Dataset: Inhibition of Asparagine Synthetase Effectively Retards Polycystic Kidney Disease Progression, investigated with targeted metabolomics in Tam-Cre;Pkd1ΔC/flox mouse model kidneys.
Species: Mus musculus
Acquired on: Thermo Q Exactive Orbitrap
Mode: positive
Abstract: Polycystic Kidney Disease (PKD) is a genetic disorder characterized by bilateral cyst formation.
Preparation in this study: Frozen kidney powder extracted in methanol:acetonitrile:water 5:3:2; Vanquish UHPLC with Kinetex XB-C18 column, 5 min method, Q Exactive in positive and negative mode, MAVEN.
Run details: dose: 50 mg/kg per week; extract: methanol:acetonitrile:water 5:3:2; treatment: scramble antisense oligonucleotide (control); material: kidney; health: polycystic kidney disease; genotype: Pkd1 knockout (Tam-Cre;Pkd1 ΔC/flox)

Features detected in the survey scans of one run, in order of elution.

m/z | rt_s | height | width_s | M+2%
575.836 | 146 | 4.6e5 | 2 | -
480.335 | 146 | 2.7e5 | 1 | -
415.303 | 146 | 1.2e5 | 4 | -
258.243 | 146 | 8.8e4 | 3 | -
551.345 | 146 | 8.3e5 | 1 | -
553.823 | 146 | 4.1e5 | 1 | -
366.321 | 146 | 3.1e5 | 4 | -
410.348 | 146 | 2.1e5 | 4 | -
478.293 | 146 | 1.1e5 | 2 | -
483.376 | 146 | 9.1e4 | 3 | -
525.034 | 146 | 7.8e4 | 1 | -
604.406 | 146 | 7.6e5 | 1 | -
529.332 | 146 | 2.3e5 | 1 | -
530.288 | 146 | 1.4e5 | 2 | -
460.799 | 146 | 1.3e5 | 2 | -
327.251 | 146 | 1.1e5 | 4 | -
609.361 | 146 | 9.2e4 | 1 | -
531.810 | 147 | 2.7e5 | 2 | -
240.166 | 147 | 1.2e5 | 6 | -
658.474 | 147 | 8.6e4 | 1 | -
560.379 | 147 | 9.9e5 | 1 | -
478.322 | 147 | 8.9e5 | 6 | 7
565.335 | 147 | 1.9e5 | 1 | -
414.358 | 147 | 1.3e5 | 6 | -
706.474 | 147 | 1.2e5 | 1 | -
111.522 | 147 | 1.1e5 | 2 | -
854.586 | 147 | 8.4e4 | 1 | -
305.269 | 147 | 8.4e4 | 3 | -
614.448 | 147 | 1.3e5 | 1 | -
810.558 | 147 | 1.2e5 | 1 | -
160.112 | 147 | 9.9e4 | 5 | -
516.353 | 147 | 8.7e5 | 2 | -
521.309 | 147 | 2.4e5 | 2 | -
952.579 | 147 | 2.3e5 | 2 | -
570.421 | 147 | 1.7e5 | 1 | -
502.293 | 148 | 1.3e6 | 3 | 4
239.664 | 148 | 2.7e5 | 6 | -
766.532 | 148 | 1.6e5 | 2 | -
662.448 | 148 | 1.6e5 | 2 | -
472.327 | 148 | 8.7e5 | 1 | -
